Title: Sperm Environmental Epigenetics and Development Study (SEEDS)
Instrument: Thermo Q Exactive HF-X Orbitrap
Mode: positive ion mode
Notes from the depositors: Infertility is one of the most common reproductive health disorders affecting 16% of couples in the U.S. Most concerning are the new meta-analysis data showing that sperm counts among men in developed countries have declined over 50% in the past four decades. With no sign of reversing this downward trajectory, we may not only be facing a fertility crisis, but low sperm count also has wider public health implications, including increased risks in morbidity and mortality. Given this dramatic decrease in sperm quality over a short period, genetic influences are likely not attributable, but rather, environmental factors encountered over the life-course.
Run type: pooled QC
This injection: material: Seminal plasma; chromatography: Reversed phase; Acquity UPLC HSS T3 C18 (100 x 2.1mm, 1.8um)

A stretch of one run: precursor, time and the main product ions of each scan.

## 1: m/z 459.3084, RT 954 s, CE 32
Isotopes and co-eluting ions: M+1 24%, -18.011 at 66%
mz,intensity
459.3128,100
441.2988,4
397.3060,5
339.2897,5
210.1702,2
202.9985,2
195.0031,3
184.0738,2
164.9868,3
80.9478,2
51.0364,2
51.0315,3

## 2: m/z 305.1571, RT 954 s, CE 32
mz,intensity
305.1589,100
290.9625,13
276.8524,2
272.9532,3
258.8433,2
242.9060,5
236.8784,3
234.8997,7
232.8854,2
230.8653,2
221.8848,6
220.9344,2
220.8839,53
219.8743,15
218.8685,40
217.8609,4
216.8901,6
204.8872,2
203.8788,11
202.8732,31
201.8665,13
200.8602,3
184.8657,2
183.8561,2
102.9490,2
84.9376,3
68.9428,2
67.9350,11
51.9403,7

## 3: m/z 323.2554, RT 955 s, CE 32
mz,intensity
323.2602,75
309.9367,10
308.9351,72
294.9623,8
290.9265,16
252.8748,7
250.8962,4
248.8799,14
236.8787,8
234.8608,9
226.8937,10
225.8878,4
224.8783,17
222.8996,10
220.8841,18
218.8655,22
209.8855,13
208.8831,100
207.8753,11
206.8667,28
202.8755,6
191.8804,16
190.8732,46
188.8584,8
173.8676,4
163.0067,6
144.9959,9
143.9520,4
131.9519,5
118.9436,7
114.9489,6
102.9484,11
84.9381,20
80.9482,8
72.9372,33
55.9349,7

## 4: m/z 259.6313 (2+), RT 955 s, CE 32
mz,intensity
475.2118,7
382.9149,4
302.7622,6
246.0477,11
245.9400,6
245.0507,100
242.6066,4
231.9695,12
230.9558,6
227.0489,13
220.8838,4
219.8768,23
218.8691,13
216.0400,9
215.0403,89
213.9606,25
213.0288,5
212.9458,14
203.9386,12
201.8646,11
201.0220,7
197.0292,18
185.9279,11
185.0292,19
183.0163,6
170.1183,5
168.9251,11
167.9180,5
167.0196,8
127.0505,6
121.2529,4
84.9595,7
82.9444,4
80.9479,6

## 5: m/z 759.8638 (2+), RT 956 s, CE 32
mz,intensity
921.8203,4
920.8340,12
919.8352,4
918.8364,3
759.8550,4
757.8660,19
756.8552,3
755.8652,3
612.8962,5
600.8902,7
599.8913,33
598.8909,100
597.9026,7
596.8966,18
584.9012,7
556.8811,5
538.8723,6
536.8646,4
454.9264,3
453.9303,10
440.9190,5
439.9155,26
437.9238,5
436.9198,3
435.9209,11
423.8873,5
405.8749,11
397.9017,5
377.8773,3
331.7964,4
307.8013,4
303.8049,5
291.8069,5
276.9460,3
273.7954,4
184.0735,23

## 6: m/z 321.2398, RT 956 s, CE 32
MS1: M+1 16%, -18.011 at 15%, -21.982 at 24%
mz,intensity
307.0160,38
306.9404,90
289.1824,69
222.8830,90
221.8747,41
220.8697,69
206.8873,100
204.8713,75
188.8787,30
102.9488,38
80.9478,35

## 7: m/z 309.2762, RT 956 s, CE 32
mz,intensity
309.2754,100
294.9614,15
277.2139,4
276.9510,6
264.9109,5
262.8926,18
252.8744,6
236.8796,9
234.8608,6
226.8925,4
225.8818,4
224.8781,6
222.8933,4
221.1531,6
220.8823,6
219.8674,3
218.8681,6
209.8869,4
208.8837,44
207.8775,4
206.8691,13
191.8815,6
190.8723,20
109.1017,4
90.9477,4
84.9375,5
80.9476,6
72.9369,22
55.9348,6

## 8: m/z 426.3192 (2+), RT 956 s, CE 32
mz,intensity
650.5563,5
528.3019,4
417.8144,39
417.3134,100
366.1966,7
307.2023,6
294.1946,6
285.6857,6
265.2728,13
264.3311,6
264.2686,57
258.0421,7
256.0045,6
243.6374,10
240.0304,23
234.6316,13
198.9680,20
184.0738,41
180.9575,42
162.9464,29
138.5314,4
136.9319,4
129.5249,10
120.5185,4
107.0852,6
106.5644,4
104.1071,9
95.0856,5
86.0965,25
83.0860,4
81.0708,6
80.9479,5
67.0546,5

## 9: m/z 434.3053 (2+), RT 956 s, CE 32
mz,intensity
425.8015,36
425.3000,100
424.8029,22
293.1773,4
265.2717,4
264.2683,29
256.0035,37
255.0072,10
237.9922,4
184.0733,44
104.1069,5
93.0695,4
86.0966,9

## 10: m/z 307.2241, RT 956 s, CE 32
mz,intensity
292.9651,24
278.8510,16
260.9001,15
229.8183,15
222.8828,64
221.8817,30
220.8827,100
219.8702,29
218.8714,39
206.8879,23
204.8725,40
203.8743,24
202.8739,46
188.8765,16
84.0865,14
80.9482,18
51.9404,14

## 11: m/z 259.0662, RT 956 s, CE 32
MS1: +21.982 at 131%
mz,intensity
245.0511,100
231.0313,6
230.9575,5
227.0460,12
219.8742,10
218.8667,21
215.0403,95
214.2588,4
212.9448,8
203.1075,25
201.0253,7
200.8614,4
197.0281,13
188.0854,6
185.0300,31
170.1172,6
167.0193,9
84.9597,6
82.9448,7
80.9478,11
57.0700,9

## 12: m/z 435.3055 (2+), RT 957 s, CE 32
mz,intensity
426.7997,13
426.3023,16
425.8017,37
403.2918,4
265.2718,6
264.2686,27
256.0022,11
185.0779,5
184.0735,100
181.0531,3
125.0000,5
104.1072,3
86.0965,12

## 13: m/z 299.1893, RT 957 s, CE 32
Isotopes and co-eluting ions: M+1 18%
mz,intensity
299.1918,13
285.1735,100
267.1633,25
56.9648,3

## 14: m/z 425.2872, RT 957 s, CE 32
mz,intensity
389.3462,13
365.1937,100
281.1375,34
264.2679,37
256.0038,33
207.0632,13
184.0737,50
86.0961,18

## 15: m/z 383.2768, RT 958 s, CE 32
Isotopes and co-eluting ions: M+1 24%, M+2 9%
mz,intensity
383.2776,100
323.1523,4
305.1453,8
287.1336,4
285.1750,3
240.0462,2
227.8051,2
191.0027,2
160.9923,2
109.1021,2
80.9474,2

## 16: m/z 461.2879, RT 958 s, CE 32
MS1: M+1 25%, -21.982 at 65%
mz,intensity
461.2862,39
418.2411,100
417.2375,12
400.2312,8
195.0033,5
177.9960,4
176.9925,25
145.9970,5
120.9660,5

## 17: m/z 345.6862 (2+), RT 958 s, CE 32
mz,intensity
479.3325,14
478.3267,47
318.1620,20
316.9588,22
315.9651,11
314.9643,53
313.9561,10
310.9649,19
308.9721,15
300.1487,71
299.1527,32
298.9509,14
297.9516,34
296.9533,100
290.9643,16
285.1729,21
284.9295,11
282.1374,23
279.9439,13
278.9432,63
268.9641,9
260.9320,23
249.0643,14
245.0689,9
231.0534,63
220.8822,12
218.8687,11
213.9052,10
213.0435,33
203.8766,16
202.8746,39
195.0328,13
136.0156,19
124.0166,9
86.0961,17
57.0704,9

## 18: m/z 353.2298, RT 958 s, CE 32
mz,intensity
353.2336,100
324.9494,15
306.9440,5
266.9858,5
247.0265,10
222.8860,7
220.8723,4
218.0110,3
204.8713,4
197.1931,3
195.0997,15
184.0743,4
181.0842,4

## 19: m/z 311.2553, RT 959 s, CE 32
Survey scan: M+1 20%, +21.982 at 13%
mz,intensity
311.2521,100
284.8781,1
279.2306,1
228.9395,2
225.0434,2
218.8697,1
208.8855,2
171.1888,1
159.1253,1
96.9381,1
95.0865,2
73.0469,1
69.0697,1
57.0700,2
52.0427,1

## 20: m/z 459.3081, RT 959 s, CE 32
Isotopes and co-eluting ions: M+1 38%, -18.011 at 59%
mz,intensity
459.3119,29
417.2374,100
399.2273,8
195.0030,5
176.9926,27
145.9987,4
120.9662,4

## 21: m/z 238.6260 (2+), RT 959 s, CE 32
mz,intensity
451.2152,12
434.2068,15
433.2010,100
415.1945,30
302.7845,9
241.0363,9
227.0238,7
225.0414,24
224.0638,21
216.2428,6
210.9692,7
209.0660,6
208.0739,7
205.9915,7
195.0033,8
192.9567,10
180.9603,9
174.9485,7
172.9522,11
154.9423,33
149.0594,5
136.9315,47
118.9208,7
99.0802,9
93.3448,5
89.0592,9
85.4592,5
79.5719,6
73.0464,6
70.1146,5
59.7868,8

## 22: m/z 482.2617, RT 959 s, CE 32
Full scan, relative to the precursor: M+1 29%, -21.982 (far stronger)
mz,intensity
482.2597,65
439.2175,3
421.2089,100
167.9798,65
124.9377,20
62.9820,5

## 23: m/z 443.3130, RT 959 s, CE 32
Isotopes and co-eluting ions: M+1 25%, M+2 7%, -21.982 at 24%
mz,intensity
426.8159,100
184.0733,67

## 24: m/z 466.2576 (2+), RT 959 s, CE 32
mz,intensity
909.5363,14
908.5535,33
495.2143,15
494.2149,100
493.2186,17
492.2093,14
438.3004,48
438.1834,13
437.1976,16
436.1933,17
434.2010,61
420.2885,32
416.1855,14
407.9727,34
406.9886,12
405.9755,13
364.9315,26
364.2755,13
362.9318,18
285.2991,16
284.2958,40
271.9832,23
267.2908,17
266.2824,71
255.2329,47
253.9738,13
228.9384,13
226.5142,20
226.0132,40
215.9580,14
213.9452,15
198.0530,34
184.0734,17
97.0651,13
89.0602,14
72.0810,14

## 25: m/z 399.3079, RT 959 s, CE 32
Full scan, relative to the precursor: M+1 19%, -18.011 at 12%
mz,intensity
399.3136,100
216.3395,1
99.8206,1
78.9133,1

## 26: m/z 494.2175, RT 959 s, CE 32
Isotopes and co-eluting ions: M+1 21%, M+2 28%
mz,intensity
494.2110,100
434.1710,9
433.1560,4
353.3043,11
326.0293,5
312.0104,6
302.7910,5
283.9576,4
280.1634,4
271.9792,6
269.9663,14
268.9704,4
266.9903,4
264.9775,12
256.2311,4
255.2338,13
253.9721,4
251.9642,5
250.9613,18
243.9245,8
242.9539,5
241.9720,5
238.9580,11
228.9406,67
223.9601,4
215.9543,7
213.9404,28
212.9461,4
210.9299,7
195.0002,6
190.9217,5
185.9447,9
184.0723,7
182.9334,8
172.9124,8
100.0751,4

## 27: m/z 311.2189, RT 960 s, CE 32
mz,intensity
241.0403,54
225.0460,100
218.8683,92
96.9382,56
95.0857,71
82.9442,48
80.9486,62
73.0465,46
72.9371,53
57.0702,87

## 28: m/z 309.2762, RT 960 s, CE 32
mz,intensity
309.2750,100
302.7978,6
294.9635,19
276.9504,8
264.9093,7
262.8940,23
236.8780,9
234.8626,5
226.8926,4
225.8826,5
224.8786,12
222.8984,5
221.1541,7
218.8670,8
209.8860,5
208.8839,54
207.8745,7
206.8677,16
191.8798,10
190.8736,24
114.9492,4
84.9380,6
80.9480,4
72.9370,23
55.9348,5

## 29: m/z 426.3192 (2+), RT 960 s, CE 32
mz,intensity
650.5582,2
528.3132,2
499.0151,1
426.3211,100
417.8131,11
417.3142,29
396.7747,1
307.2048,2
302.7785,2
294.1955,2
285.6884,2
275.9981,1
265.2716,3
264.2678,22
258.0424,2
256.0052,3
243.6408,3
240.0306,8
234.6324,2
198.9693,6
184.0735,16
180.9572,15
162.9466,8
156.0585,1
154.9420,2
136.9323,1
129.5238,5
125.0006,1
120.5194,3
104.1077,3
95.0860,1
93.0699,2
86.0965,9
81.0695,1
79.0542,2
67.0542,2

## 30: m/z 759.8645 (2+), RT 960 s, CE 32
mz,intensity
921.8436,4
920.8357,11
918.8309,3
759.8631,4
757.8654,18
743.8703,3
612.8883,6
600.8955,8
599.8922,31
598.8914,100
597.8992,8
596.8958,16
584.9034,7
556.8804,5
538.8657,6
536.8492,4
454.9315,3
453.9287,12
440.9191,6
439.9157,26
437.9194,5
435.9196,11
423.8814,4
406.8754,3
405.8751,10
397.9093,5
380.7355,4
377.8763,4
331.7994,4
309.8170,3
308.8076,3
307.7998,4
303.8028,4
291.8031,6
273.7966,4
184.0735,23

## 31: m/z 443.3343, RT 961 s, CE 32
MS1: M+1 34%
mz,intensity
443.3332,100
426.8231,1
204.2099,1
184.0754,1
171.8208,1
86.0967,1
80.9479,1
60.0444,1

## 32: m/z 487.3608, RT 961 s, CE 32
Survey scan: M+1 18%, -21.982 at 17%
mz,intensity
487.3633,100
441.6718,1
184.0744,2
121.8482,1

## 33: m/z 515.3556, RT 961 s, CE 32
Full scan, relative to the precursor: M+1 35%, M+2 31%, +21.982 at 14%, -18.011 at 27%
mz,intensity
515.3582,100
184.0717,5
83.8985,4
80.9473,7

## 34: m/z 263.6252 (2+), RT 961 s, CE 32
mz,intensity
249.9620,32
245.2283,57
236.4577,46
234.9477,41
234.4625,46
230.9404,42
227.4513,100
226.9503,40
226.4543,66
220.4411,34
216.9297,47
208.8842,100
207.8785,28
190.8734,53
146.9769,37
123.1181,27
109.1004,39
105.3417,25
95.0855,49
86.9056,28
81.0701,32
72.9370,92
69.0697,27
67.0541,31
64.3056,25
57.0702,41

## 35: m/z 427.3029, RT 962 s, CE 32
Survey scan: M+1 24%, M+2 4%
mz,intensity
427.3046,100
417.8184,1
301.1443,1
188.9436,1

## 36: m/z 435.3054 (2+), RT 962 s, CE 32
mz,intensity
426.8008,9
426.3012,12
425.8015,22
389.2015,40
351.1886,4
341.1813,4
333.1786,9
315.1625,7
314.2777,4
313.2747,18
265.2697,5
264.2690,17
256.0006,8
249.0439,10
235.0301,11
211.0782,9
205.0176,4
196.9756,100
195.9785,16
194.9797,4
191.0009,4
184.0733,69
183.0466,5
176.9853,5
175.0079,8
172.9904,4
168.9805,24
167.9836,4
160.9906,5
152.9857,27
151.9877,4
150.9683,6
136.9540,10
118.9439,4
104.1068,4
86.0964,9

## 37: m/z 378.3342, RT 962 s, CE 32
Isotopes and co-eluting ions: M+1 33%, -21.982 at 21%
mz,intensity
378.3349,100
350.1781,1
349.9091,1
332.1763,1
314.1670,1
184.0735,1

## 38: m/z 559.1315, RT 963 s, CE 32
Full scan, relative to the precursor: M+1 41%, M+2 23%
mz,intensity
559.1304,100
184.0750,2
95.0882,1
80.9481,1

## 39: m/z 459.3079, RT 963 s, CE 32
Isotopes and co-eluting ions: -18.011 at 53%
mz,intensity
459.3119,100
445.2226,4
435.2400,5
417.2258,16
403.2143,26
399.2126,8
381.2020,3
329.1779,10
311.1735,4
309.1526,4
294.1615,2
221.0117,6
206.9905,5
205.9896,7
202.9997,25
188.9804,3
188.9447,6
187.9773,2
184.0757,2
179.0022,3
176.9913,1
164.9844,44
146.9735,10
144.9587,3
133.0874,2
132.9574,2
130.9794,2
116.9643,4
104.1062,2
102.9486,2
89.0602,2
72.9373,2
70.9580,1
67.0550,2
51.9404,2
51.0313,3

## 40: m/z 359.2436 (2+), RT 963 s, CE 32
mz,intensity
480.2537,7
479.2552,16
462.2286,10
461.2421,22
406.2143,24
405.2148,51
404.2146,15
403.2156,11
387.2044,13
359.2483,15
314.1720,10
313.2776,11
313.1699,7
242.0221,15
241.0218,100
240.6296,15
240.1296,71
239.2376,19
239.0214,11
208.9954,36
166.9854,12
164.9849,6
150.9902,11
148.9754,9
123.1173,9
121.0140,11
109.1012,24
97.1014,8
95.0857,40
85.1012,27
83.0856,20
81.0700,21
71.0857,42
69.0700,11
67.0545,14
57.0702,53
